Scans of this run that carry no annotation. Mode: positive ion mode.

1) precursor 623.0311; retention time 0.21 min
msms <- data.frame(peak_mz = c(269.9334, 290.9264, 329.9489, 331.9484, 349.9650, 353.9555, 371.9705, 393.9680, 413.9854, 414.9570, 415.9704, 425.0295, 455.9898, 475.9940, 477.9908, 540.0031, 541.0172, 558.0230, 559.0123, 623.0327),
  i = c(7, 8, 5, 17, 7, 6, 6, 31, 8, 7, 10, 5, 20, 17, 28, 94, 16, 26, 6, 100))

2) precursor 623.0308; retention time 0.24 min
msms <- data.frame(peak_mz = c(125.9878, 249.1044, 268.9921, 269.9355, 274.9290, 289.9489, 290.9308, 331.9558, 373.9534, 393.9699, 411.9834, 413.9746, 415.9706, 457.9793, 475.9933, 477.9878, 540.0016, 541.0045, 558.0161, 623.0305),
  i = c(6, 5, 7, 7, 6, 5, 5, 8, 5, 23, 5, 6, 10, 10, 20, 18, 87, 13, 20, 100))

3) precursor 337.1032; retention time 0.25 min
msms <- data.frame(peak_mz = c(101.0595, 101.9485, 134.9544, 135.9565, 136.0588, 136.9517, 150.9490, 152.9647, 166.9531, 168.9566, 178.9437, 179.9620, 180.9440, 180.9673, 192.9650, 196.9576, 197.9715, 203.1076, 215.9811, 257.9676),
  i = c(5, 31, 100, 6, 7, 8, 12, 27, 5, 6, 70, 57, 5, 7, 5, 33, 42, 6, 17, 6))

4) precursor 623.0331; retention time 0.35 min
msms <- data.frame(peak_mz = c(267.9415, 289.9369, 308.9340, 330.9983, 331.9549, 351.9619, 352.9400, 353.9515, 393.9653, 395.9735, 396.9574, 413.9773, 415.9681, 455.9928, 457.9932, 475.9936, 477.0142, 477.9929, 540.0083, 541.0045, 558.0121, 623.0323),
  i = c(5, 10, 5, 6, 9, 7, 4, 7, 24, 5, 4, 12, 14, 20, 7, 24, 4, 36, 99, 9, 28, 100))

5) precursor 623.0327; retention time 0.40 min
msms <- data.frame(peak_mz = c(125.9874, 186.9617, 289.9407, 290.9223, 331.9537, 373.9610, 393.9683, 411.9828, 413.9817, 415.9619, 455.9888, 457.9911, 475.9970, 477.9921, 478.9806, 538.0106, 540.0062, 541.0038, 558.0130, 559.0164, 623.0336),
  i = c(6, 6, 8, 4, 5, 4, 17, 4, 12, 10, 12, 6, 22, 24, 7, 4, 87, 11, 24, 5, 100))

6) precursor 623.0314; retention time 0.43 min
msms <- data.frame(peak_mz = c(204.9757, 229.9234, 247.9365, 247.9978, 289.9449, 291.9277, 331.0012, 331.9540, 337.1054, 351.9600, 352.9419, 393.9664, 395.9765, 413.9763, 415.9721, 455.9863, 475.9874, 477.9894, 478.9875, 493.9951, 540.0038, 541.0092, 542.0204, 558.0139, 623.0334),
  i = c(4, 3, 3, 4, 4, 3, 3, 9, 3, 8, 4, 13, 3, 18, 8, 15, 10, 31, 5, 3, 81, 10, 3, 36, 100))

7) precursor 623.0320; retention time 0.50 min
msms <- data.frame(peak_mz = c(186.9597, 274.9304, 289.9407, 290.9264, 331.9557, 332.9402, 351.9623, 391.9752, 393.9682, 395.9625, 411.9876, 413.9738, 415.9743, 416.9691, 455.9853, 457.9798, 475.9926, 477.9873, 540.0050, 541.0063, 558.0148, 623.0323),
  i = c(5, 6, 10, 6, 9, 5, 6, 5, 19, 5, 4, 5, 9, 4, 18, 4, 24, 21, 75, 14, 32, 100))

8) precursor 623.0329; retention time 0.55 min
msms <- data.frame(peak_mz = c(225.9612, 289.9393, 290.9219, 311.9509, 332.9330, 336.9547, 351.9587, 352.9464, 373.9592, 393.9708, 413.9825, 415.9787, 455.9861, 457.9790, 475.9905, 477.9888, 540.0046, 541.0085, 558.0145, 559.0187, 623.0317),
  i = c(4, 10, 6, 4, 4, 5, 9, 5, 9, 18, 6, 9, 17, 8, 17, 26, 99, 9, 28, 7, 100))

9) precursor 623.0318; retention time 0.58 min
msms <- data.frame(peak_mz = c(168.0036, 290.9316, 331.9542, 353.9567, 371.9635, 393.9712, 413.9805, 415.9729, 455.9876, 475.9990, 477.9883, 540.0043, 541.0099, 558.0174, 559.0245, 623.0345),
  i = c(4, 5, 14, 4, 5, 15, 16, 18, 13, 12, 20, 88, 20, 20, 8, 100))

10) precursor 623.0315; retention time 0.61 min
msms <- data.frame(peak_mz = c(269.9333, 274.9250, 287.9413, 288.9326, 331.9561, 333.9472, 353.9574, 373.9662, 393.9671, 395.9665, 413.9774, 415.9698, 455.9838, 457.9902, 475.9986, 477.9893, 540.0043, 541.0087, 558.0182, 623.0314),
  i = c(4, 5, 4, 3, 6, 7, 5, 5, 17, 4, 10, 14, 18, 6, 9, 39, 75, 8, 36, 100))

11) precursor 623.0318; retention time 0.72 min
msms <- data.frame(peak_mz = c(204.9709, 248.9810, 269.9296, 291.9353, 309.9487, 329.9607, 331.9564, 351.9587, 353.9549, 373.9593, 390.9494, 393.9699, 394.9637, 413.9738, 415.9679, 455.9870, 457.9837, 475.9938, 477.9857, 540.0052, 558.0122, 623.0305),
  i = c(4, 4, 5, 4, 3, 3, 6, 5, 4, 3, 3, 21, 5, 10, 5, 11, 8, 16, 18, 76, 18, 100))

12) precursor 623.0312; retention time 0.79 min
msms <- data.frame(peak_mz = c(245.9383, 248.9768, 269.9358, 289.9404, 290.9219, 331.9532, 349.9639, 351.9550, 352.9471, 353.9580, 354.9414, 393.9695, 411.9796, 413.9783, 415.9740, 455.9875, 475.9952, 477.9900, 478.9788, 540.0065, 541.0117, 558.0129, 559.0198, 623.0341),
  i = c(5, 4, 4, 6, 4, 6, 6, 7, 4, 5, 4, 23, 4, 15, 18, 14, 25, 26, 5, 100, 12, 24, 5, 98))

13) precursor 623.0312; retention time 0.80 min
msms <- data.frame(peak_mz = c(204.9709, 287.9455, 329.9632, 331.9588, 333.9453, 336.9535, 351.9597, 354.9407, 393.9695, 413.9705, 415.9716, 433.9796, 435.9718, 455.9862, 475.9911, 477.9885, 478.9821, 540.0066, 541.0055, 558.0164, 623.0318),
  i = c(5, 4, 5, 11, 5, 4, 12, 4, 19, 11, 14, 6, 4, 20, 22, 31, 6, 86, 15, 34, 100))

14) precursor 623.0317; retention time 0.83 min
msms <- data.frame(peak_mz = c(247.9317, 269.9375, 287.9469, 289.9426, 290.9297, 291.9440, 292.9209, 329.9586, 331.9567, 333.9447, 349.9631, 351.9684, 393.9694, 413.9738, 415.9743, 455.9855, 475.9951, 477.9860, 478.9890, 540.0073, 541.0143, 558.0122, 559.0197, 623.0329),
  i = c(4, 4, 5, 7, 4, 5, 5, 5, 11, 3, 4, 4, 15, 9, 9, 16, 11, 33, 7, 76, 8, 26, 8, 100))

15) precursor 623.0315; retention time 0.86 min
msms <- data.frame(peak_mz = c(125.9889, 168.0025, 269.9384, 274.9282, 287.9476, 289.9432, 291.9384, 292.9201, 331.9498, 333.9465, 351.9612, 352.9393, 353.9603, 393.9673, 413.9771, 414.9682, 415.9703, 455.9889, 457.9811, 475.9930, 476.9976, 477.9867, 540.0031, 541.0105, 558.0153, 623.0308),
  i = c(7, 5, 4, 5, 5, 9, 5, 4, 11, 5, 11, 4, 6, 21, 12, 4, 9, 26, 6, 26, 4, 37, 90, 8, 32, 100))

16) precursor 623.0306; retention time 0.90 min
msms <- data.frame(peak_mz = c(125.9891, 208.9626, 267.9372, 274.9301, 289.9375, 290.9227, 309.9439, 331.9550, 333.9492, 349.9639, 350.9516, 351.9811, 353.9606, 393.9656, 413.9734, 415.9704, 416.9523, 455.9897, 475.9940, 477.9881, 540.0054, 541.0120, 542.0024, 558.0195, 623.0285),
  i = c(4, 4, 4, 4, 6, 4, 5, 9, 6, 6, 5, 5, 6, 17, 13, 12, 4, 16, 17, 39, 93, 8, 4, 22, 100))

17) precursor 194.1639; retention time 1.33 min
msms <- data.frame(peak_mz = c(95.0632, 108.0778, 111.0899, 112.0929, 125.1055, 126.1128, 127.1172, 194.1626),
  i = c(4, 4, 90, 8, 92, 100, 13, 14))

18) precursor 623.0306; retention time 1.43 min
msms <- data.frame(peak_mz = c(287.9433, 290.0011, 291.9377, 329.9532, 331.9542, 351.9612, 352.9419, 353.9594, 373.9637, 393.9671, 395.9697, 396.9535, 413.9747, 415.9718, 455.9854, 475.9943, 477.9877, 495.9979, 540.0031, 541.0081, 558.0170, 623.0322),
  i = c(8, 4, 5, 6, 5, 13, 5, 6, 4, 18, 5, 5, 8, 15, 19, 19, 36, 4, 78, 8, 42, 100))

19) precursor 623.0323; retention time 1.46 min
msms <- data.frame(peak_mz = c(288.9398, 289.9398, 290.9262, 331.9561, 351.9577, 393.9717, 413.9786, 415.9678, 455.9890, 475.9931, 477.9847, 540.0049, 541.0049, 558.0128, 559.0215, 623.0346),
  i = c(5, 5, 6, 9, 10, 20, 13, 17, 19, 16, 23, 94, 14, 27, 10, 100))

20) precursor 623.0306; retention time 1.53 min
msms <- data.frame(peak_mz = c(287.9428, 331.9631, 353.9556, 391.9698, 393.9727, 395.9712, 413.9711, 415.9692, 455.9870, 475.9955, 477.9874, 540.0057, 541.0013, 541.0430, 558.0171, 623.0301),
  i = c(5, 5, 6, 7, 10, 4, 8, 8, 7, 20, 24, 87, 7, 4, 30, 100))

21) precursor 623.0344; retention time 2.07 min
msms <- data.frame(peak_mz = c(248.9787, 287.9478, 289.9401, 290.9283, 291.9366, 331.9552, 333.9475, 351.9590, 373.9591, 393.9713, 395.9546, 411.9838, 413.9756, 415.9660, 455.9840, 475.9953, 477.9903, 478.9897, 494.0008, 540.0059, 541.0012, 558.0158, 559.0139, 623.0323),
  i = c(5, 7, 6, 5, 8, 7, 5, 4, 7, 16, 4, 6, 12, 13, 13, 27, 33, 6, 5, 91, 7, 25, 4, 100))

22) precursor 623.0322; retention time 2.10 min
msms <- data.frame(peak_mz = c(274.9265, 289.9426, 290.9322, 291.9428, 331.9568, 333.9487, 351.9645, 391.9746, 393.9681, 396.9546, 411.9908, 413.9751, 415.9693, 455.9840, 475.9980, 477.9884, 540.0049, 541.0074, 558.0118, 559.0186, 623.0318),
  i = c(5, 8, 5, 6, 7, 7, 6, 4, 22, 6, 8, 11, 10, 16, 18, 47, 100, 15, 29, 5, 93))

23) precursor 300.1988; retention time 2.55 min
msms <- data.frame(peak_mz = c(81.0683, 84.0794, 85.0647, 99.0408, 102.0905, 115.0366, 115.0723, 121.1000, 123.1147, 126.0534, 137.0934, 140.1412, 143.0925, 145.0460, 159.0630, 162.0726, 169.0964, 176.0905, 193.1400, 202.1051, 203.1074, 216.1206, 217.1264, 227.1362, 228.1171, 245.1481, 246.1564, 250.1512),
  i = c(19, 18, 8, 8, 12, 16, 6, 7, 26, 11, 8, 9, 93, 36, 58, 16, 14, 6, 18, 68, 13, 100, 9, 23, 6, 32, 8, 14))

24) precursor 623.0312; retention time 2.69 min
msms <- data.frame(peak_mz = c(266.9308, 270.9172, 287.9510, 289.9398, 290.9228, 291.9370, 292.9391, 295.1171, 309.1354, 331.9500, 333.9574, 351.9603, 393.9702, 413.9782, 416.9559, 455.9904, 456.9864, 457.9812, 475.9905, 477.9900, 540.0061, 541.0095, 558.0176, 623.0326),
  i = c(3, 3, 3, 5, 4, 7, 4, 5, 4, 3, 4, 8, 9, 11, 4, 10, 4, 6, 7, 30, 62, 11, 17, 100))

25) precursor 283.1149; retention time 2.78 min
msms <- data.frame(peak_mz = c(92.0488, 107.0799, 108.0431, 109.0440, 109.0992, 119.0872, 123.0763, 130.0136, 135.1157, 156.0102, 157.0102, 161.0293, 172.9907, 179.1052, 193.0819, 209.1177, 223.0855),
  i = c(100, 5, 96, 5, 9, 8, 8, 12, 5, 93, 6, 5, 6, 9, 5, 5, 6))

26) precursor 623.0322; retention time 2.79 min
msms <- data.frame(peak_mz = c(287.9455, 289.9388, 309.1278, 323.1395, 328.9829, 331.9528, 332.9503, 333.9489, 337.1209, 339.1670, 349.9588, 351.9571, 371.9621, 393.9707, 413.9714, 415.9703, 433.9868, 455.9934, 457.9940, 475.9991, 477.9921, 478.9845, 540.0070, 541.0059, 558.0153, 559.0227, 602.0244, 623.0327),
  i = c(9, 6, 6, 6, 5, 6, 8, 5, 9, 8, 6, 8, 6, 15, 12, 12, 5, 20, 9, 15, 55, 6, 100, 7, 39, 8, 6, 97))

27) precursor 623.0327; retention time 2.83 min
msms <- data.frame(peak_mz = c(269.9304, 277.1063, 291.1158, 291.9349, 309.9517, 311.9467, 329.9618, 331.9496, 333.9543, 337.1217, 351.1761, 351.9587, 353.9610, 373.9576, 393.9664, 413.9716, 415.9637, 455.9852, 457.9830, 458.0139, 475.9867, 477.9891, 478.9804, 540.0073, 541.0125, 558.0179, 623.0327),
  i = c(5, 5, 5, 5, 5, 4, 6, 16, 6, 5, 5, 5, 4, 7, 14, 13, 5, 23, 8, 5, 13, 29, 8, 96, 8, 39, 100))

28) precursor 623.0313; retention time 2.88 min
msms <- data.frame(peak_mz = c(125.9902, 227.9586, 267.1190, 274.9340, 289.9399, 311.9529, 321.1680, 329.9582, 331.9507, 333.9502, 337.1253, 341.1530, 369.1884, 373.9632, 391.9724, 393.9683, 394.1668, 413.9720, 415.9706, 416.9482, 455.9873, 476.0019, 477.9891, 540.0055, 541.0081, 558.0176, 559.0164, 623.0306),
  i = c(4, 4, 4, 4, 8, 8, 4, 7, 5, 4, 6, 4, 5, 6, 4, 18, 4, 14, 12, 4, 26, 19, 25, 79, 14, 35, 9, 100))

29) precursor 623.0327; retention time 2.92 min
msms <- data.frame(peak_mz = c(245.9400, 267.9402, 290.9208, 291.9324, 292.9188, 309.9474, 316.9380, 323.1460, 331.9528, 335.1463, 337.1183, 339.1417, 351.9611, 352.9410, 354.9395, 381.1516, 393.9696, 411.9795, 413.9749, 455.9887, 456.9911, 475.9948, 477.9873, 478.9858, 540.0059, 541.0050, 558.0170, 623.0304),
  i = c(5, 4, 6, 5, 4, 5, 4, 4, 14, 4, 4, 5, 8, 6, 5, 5, 19, 4, 12, 10, 5, 19, 32, 4, 66, 10, 16, 100))

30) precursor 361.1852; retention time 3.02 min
msms <- data.frame(peak_mz = c(81.0687, 83.0483, 93.0680, 95.0837, 107.0845, 111.0424, 121.1008, 131.0840, 133.0998, 135.0787, 135.1153, 137.0216, 139.0363, 145.1000, 173.1289, 187.1472, 197.1311, 215.1413, 223.1685, 225.1842, 233.1524, 243.1356, 251.1631, 253.1784, 254.1824, 261.1475, 279.1582, 280.1625),
  i = c(9, 7, 7, 16, 5, 19, 7, 6, 8, 6, 6, 5, 6, 8, 8, 6, 9, 14, 8, 14, 11, 19, 14, 37, 6, 7, 100, 15))

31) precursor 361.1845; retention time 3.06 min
msms <- data.frame(peak_mz = c(81.0681, 91.0530, 95.0841, 101.0206, 107.0829, 111.0443, 119.0853, 121.0986, 123.0784, 131.0832, 133.0992, 137.0578, 139.0765, 147.1148, 187.1463, 197.1306, 201.1259, 215.1396, 217.1562, 223.1689, 225.1840, 233.1540, 243.1382, 251.1625, 253.1792, 261.1498, 279.1583, 280.1615),
  i = c(14, 13, 19, 10, 14, 31, 20, 10, 11, 14, 11, 13, 14, 11, 12, 19, 11, 19, 11, 14, 23, 26, 24, 33, 55, 11, 100, 18))

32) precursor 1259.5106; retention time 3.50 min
msms <- data.frame(peak_mz = c(281.1737, 309.1657, 327.1793, 328.1808, 339.1526, 345.1890, 346.1937, 363.1422, 385.1287, 389.1534, 395.1682, 398.1589, 398.6584, 399.1671, 403.1256, 417.1494, 435.1624, 436.1670, 437.1809, 501.0537, 501.2181, 570.2583, 727.3217, 728.3199, 795.3105, 796.3150, 937.8590),
  i = c(3, 4, 8, 2, 3, 15, 3, 2, 4, 2, 12, 10, 3, 2, 4, 5, 100, 23, 3, 2, 2, 2, 16, 6, 7, 4, 2))

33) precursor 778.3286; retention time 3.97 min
msms <- data.frame(peak_mz = c(257.1177, 275.1266, 285.1115, 303.1226, 321.1329, 349.1281, 350.1311, 363.1433, 364.1470, 365.1487, 371.1102, 377.1067, 384.1152, 386.1124, 393.1206, 400.1281, 403.1361, 404.1396),
  i = c(1, 1, 2, 6, 2, 11, 2, 44, 9, 1, 7, 1, 1, 2, 3, 3, 100, 2))

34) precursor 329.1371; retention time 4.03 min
msms <- data.frame(peak_mz = c(109.0628, 111.0775, 121.0989, 123.0783, 137.0545, 139.1093, 141.1303, 153.0905, 200.0445, 228.0382, 229.0475, 238.1076, 243.0617, 244.0689, 255.0588, 256.0698, 257.0424, 258.0461, 259.1124, 268.1213, 271.0570, 272.0665, 273.0707, 284.0289, 287.0897, 298.1297, 299.0561, 300.0584),
  i = c(8, 6, 6, 9, 5, 9, 5, 7, 7, 9, 24, 15, 6, 5, 5, 6, 43, 6, 5, 9, 9, 100, 10, 21, 12, 7, 42, 7))

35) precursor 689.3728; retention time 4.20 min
msms <- data.frame(peak_mz = c(137.0554, 139.0727, 151.0724, 179.1042, 181.0829, 195.0996, 197.0762, 207.1744, 217.1567, 235.1680, 237.1822, 245.1527, 253.1791, 254.1786, 263.1626, 264.1658, 273.1486, 281.1727, 282.1779, 291.1573, 292.1608, 299.1847, 309.1685, 310.1709, 327.1792, 328.1836, 345.1884, 346.1986),
  i = c(8, 9, 6, 8, 6, 7, 6, 10, 18, 62, 9, 30, 58, 9, 70, 12, 19, 100, 16, 38, 9, 8, 35, 8, 44, 10, 26, 9))

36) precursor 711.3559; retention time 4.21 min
msms <- data.frame(peak_mz = c(123.0386, 124.0463, 165.0512, 181.0812, 183.0598, 197.0768, 209.0771, 237.1072, 245.1569, 251.0901, 263.1630, 273.1466, 277.1794, 291.1604, 299.1473, 339.1696, 355.1607, 365.1938, 366.1570, 367.1729, 368.1774, 369.1848, 381.1858, 425.1830, 649.3546, 650.3550, 693.3505, 711.3578),
  i = c(13, 5, 5, 6, 5, 7, 6, 7, 6, 5, 5, 5, 5, 6, 5, 6, 6, 6, 6, 100, 17, 5, 7, 5, 16, 7, 5, 70))

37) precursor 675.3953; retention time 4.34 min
msms <- data.frame(peak_mz = c(101.0219, 191.1781, 201.1627, 209.1889, 210.1925, 219.1730, 229.1571, 237.1838, 238.1873, 247.1683, 248.1716, 251.1632, 255.1946, 256.1979, 257.1524, 265.1790, 266.1826, 275.1636, 283.1897, 284.1930, 293.1738, 294.1775, 301.2005, 311.1848, 312.1880, 329.1953, 349.1617, 350.1649),
  i = c(3, 4, 4, 56, 9, 6, 3, 51, 8, 17, 3, 3, 100, 17, 3, 52, 9, 7, 98, 16, 19, 3, 4, 31, 6, 11, 42, 8))

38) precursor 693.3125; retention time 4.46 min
msms <- data.frame(peak_mz = c(189.0882, 209.0786, 209.1876, 217.1580, 219.1736, 235.1689, 236.1734, 237.1835, 245.1513, 246.1564, 247.1652, 253.1793, 255.1946, 263.1634, 264.1682, 265.1789, 273.1473, 281.1735, 282.1811, 283.1896, 285.1139, 291.1584, 309.1678, 311.1832, 327.1801, 349.1255, 349.1628, 369.1880),
  i = c(9, 12, 22, 26, 12, 100, 10, 23, 49, 12, 10, 24, 38, 96, 19, 27, 30, 52, 9, 41, 11, 49, 27, 16, 35, 11, 34, 57))

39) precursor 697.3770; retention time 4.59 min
msms <- data.frame(peak_mz = c(209.0756, 279.1907, 283.1879, 307.1827, 321.1676, 323.1820, 324.1875, 341.1621, 351.1762, 352.1791, 367.1539, 368.1599, 369.1872, 370.1926, 371.1953),
  i = c(1, 3, 1, 1, 1, 3, 1, 2, 9, 2, 14, 3, 100, 22, 3))

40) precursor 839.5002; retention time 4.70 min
msms <- data.frame(peak_mz = c(632.3726, 811.5028, 839.5003),
  i = c(1, 1, 100))

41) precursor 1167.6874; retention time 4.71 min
msms <- data.frame(peak_mz = c(97.0630, 107.0803, 123.0823, 271.1182, 285.1275, 291.1524, 433.1601, 839.5023, 840.5014, 841.5001, 842.5129),
  i = c(2, 3, 3, 3, 2, 3, 3, 100, 44, 10, 4))

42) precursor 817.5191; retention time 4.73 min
msms <- data.frame(peak_mz = c(100.1104, 123.0405, 137.0554, 137.0950, 156.1010, 179.0651, 197.0715, 207.0963, 209.0755, 211.0929, 221.1130, 227.1788, 255.1205, 256.1640, 257.1677, 271.1141, 311.1484, 313.1626, 383.2653, 407.2623, 435.2608, 457.2060, 471.2264, 562.3579, 563.3644, 690.4166, 691.4283, 817.5194),
  i = c(32, 16, 10, 10, 13, 8, 10, 7, 13, 10, 7, 9, 7, 100, 16, 8, 10, 7, 12, 11, 26, 7, 8, 36, 13, 38, 12, 37))

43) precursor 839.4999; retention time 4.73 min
msms <- data.frame(peak_mz = c(97.0624, 123.0403, 123.0784, 124.0474, 137.0553, 139.0734, 157.0856, 181.0804, 183.0627, 192.0706, 195.0989, 209.0778, 223.0928, 237.1092, 255.1226, 281.0889, 297.1354, 325.1602, 337.1597, 349.1905, 365.1889, 385.1822, 411.2009, 423.1910, 469.2271, 471.2157, 837.4201, 839.5040),
  i = c(7, 13, 7, 5, 8, 6, 4, 12, 5, 5, 5, 9, 5, 4, 6, 5, 5, 5, 5, 4, 5, 4, 6, 4, 7, 5, 5, 100))

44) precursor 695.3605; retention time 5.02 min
msms <- data.frame(peak_mz = c(97.0641, 101.0585, 123.0402, 124.0476, 137.0572, 181.0853, 209.0757, 221.1127, 223.0912, 237.1086, 251.1199, 255.1119, 265.1046, 265.1384, 281.1373, 325.1581, 339.1389, 351.1735, 367.1740, 368.1719, 369.1873, 495.1776, 589.3753, 605.3681, 633.3640, 634.3635, 677.3541, 695.3598),
  i = c(13, 8, 24, 8, 12, 15, 15, 8, 9, 8, 10, 8, 9, 8, 8, 8, 8, 9, 41, 9, 23, 11, 11, 28, 55, 18, 9, 100))

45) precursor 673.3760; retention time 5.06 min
msms <- data.frame(peak_mz = c(97.0643, 123.0394, 123.0811, 137.0566, 139.0743, 177.0881, 181.0820, 183.0635, 195.0958, 197.0775, 209.0731, 209.1887, 217.1566, 223.0908, 235.1684, 237.1079, 237.1842, 253.1026, 255.1959, 263.1613, 265.1779, 281.1716, 291.1574, 297.1277, 309.1284, 309.1654, 329.1524, 369.1832),
  i = c(22, 59, 34, 37, 32, 22, 31, 24, 28, 22, 22, 33, 24, 23, 100, 26, 24, 36, 35, 68, 97, 64, 32, 22, 26, 24, 45, 24))

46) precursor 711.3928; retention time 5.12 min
msms <- data.frame(peak_mz = c(97.0628, 113.0574, 123.0793, 137.0556, 181.0448, 181.0827, 193.0804, 197.0755, 209.0764, 211.0899, 251.0879, 251.1240, 255.1162, 279.1179, 291.1583, 295.1522, 309.1314, 339.1389, 343.1676, 351.1740, 365.1945, 367.1705, 367.2142, 369.1897, 377.2651, 381.1866, 383.1628, 709.3504),
  i = c(12, 9, 7, 13, 8, 14, 11, 12, 14, 10, 9, 7, 10, 7, 8, 11, 9, 8, 7, 12, 13, 29, 7, 100, 7, 8, 9, 8))

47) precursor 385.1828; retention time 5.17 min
msms <- data.frame(peak_mz = c(97.0646, 106.0643, 115.0754, 121.0618, 121.0965, 123.0410, 123.0784, 123.1147, 132.0417, 137.0945, 139.0743, 150.0531, 151.0538, 151.1120, 153.0892, 164.0741, 173.1329, 181.0796, 183.0597, 193.0818, 194.0879, 206.1148, 209.0766, 237.1115, 253.1031, 255.1192, 324.3280, 383.1743),
  i = c(5, 31, 6, 5, 7, 13, 17, 5, 15, 10, 8, 100, 10, 4, 4, 4, 4, 7, 5, 5, 4, 7, 4, 4, 5, 13, 6, 4))

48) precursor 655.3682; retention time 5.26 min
msms <- data.frame(peak_mz = c(123.0420, 175.1491, 179.0661, 181.0843, 195.0995, 209.0770, 209.1890, 217.1568, 227.1398, 235.1674, 236.1710, 237.1834, 245.1526, 246.1563, 247.1644, 253.1783, 255.1933, 263.1635, 264.1652, 265.1786, 266.1808, 273.1475, 281.1725, 282.1755, 291.1562, 292.1609, 309.1689, 327.1804),
  i = c(10, 14, 8, 9, 9, 16, 14, 17, 13, 72, 15, 19, 41, 9, 9, 22, 19, 59, 14, 100, 22, 22, 24, 9, 38, 10, 18, 13))

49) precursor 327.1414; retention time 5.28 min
msms <- data.frame(peak_mz = c(95.0846, 109.0619, 109.0989, 111.0801, 120.0783, 121.0999, 122.0950, 123.0426, 123.0778, 123.1154, 124.1143, 133.0986, 136.0744, 137.0930, 139.0724, 141.0895, 150.0904, 154.0874, 163.1104, 165.0520, 168.1028, 178.0883, 183.0589, 186.1104, 193.0798, 196.0960, 209.1889, 225.1260),
  i = c(29, 10, 10, 10, 13, 13, 100, 6, 18, 6, 7, 6, 49, 9, 6, 33, 32, 5, 7, 5, 12, 6, 6, 7, 5, 16, 11, 5))

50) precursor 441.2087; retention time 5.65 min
msms <- data.frame(peak_mz = c(97.0640, 109.0616, 109.0988, 121.0591, 123.0404, 123.0776, 137.0562, 137.0953, 165.0467, 177.0862, 179.0681, 193.0836, 195.0970, 197.0815, 207.0979, 209.0778, 235.0945, 235.1320, 237.1049, 237.1418, 251.0903, 251.1233, 255.1191, 267.1194, 395.0948, 396.0883, 397.0923, 439.2281),
  i = c(41, 41, 41, 41, 83, 100, 49, 27, 22, 32, 37, 33, 42, 38, 41, 37, 26, 22, 99, 27, 41, 64, 23, 32, 34, 96, 51, 34))

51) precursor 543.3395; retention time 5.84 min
msms <- data.frame(peak_mz = c(123.0408, 123.0814, 137.0567, 138.0611, 179.1056, 181.0808, 193.0811, 195.0954, 209.0786, 211.0921, 221.1180, 223.0951, 235.1343, 237.1079, 255.1166, 265.1015, 267.1214, 271.1138, 295.1196, 295.1500, 311.1513, 321.1716, 322.1801, 341.1546, 407.2400, 408.2423, 487.2712, 543.3401),
  i = c(17, 13, 18, 7, 7, 25, 8, 13, 17, 14, 12, 14, 8, 10, 11, 10, 9, 7, 7, 9, 15, 8, 11, 8, 17, 8, 7, 100))

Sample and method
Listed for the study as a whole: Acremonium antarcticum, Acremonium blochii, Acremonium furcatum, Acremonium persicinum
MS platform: impact HD
Preparation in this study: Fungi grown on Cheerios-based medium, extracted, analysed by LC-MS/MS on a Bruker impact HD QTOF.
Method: LC-MS/MS, Bruker impact HD
Medium: Cheerios-based medium
Study: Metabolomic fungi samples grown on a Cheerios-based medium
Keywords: Metabolomic, fungi, Microbes, Cheerios
Repository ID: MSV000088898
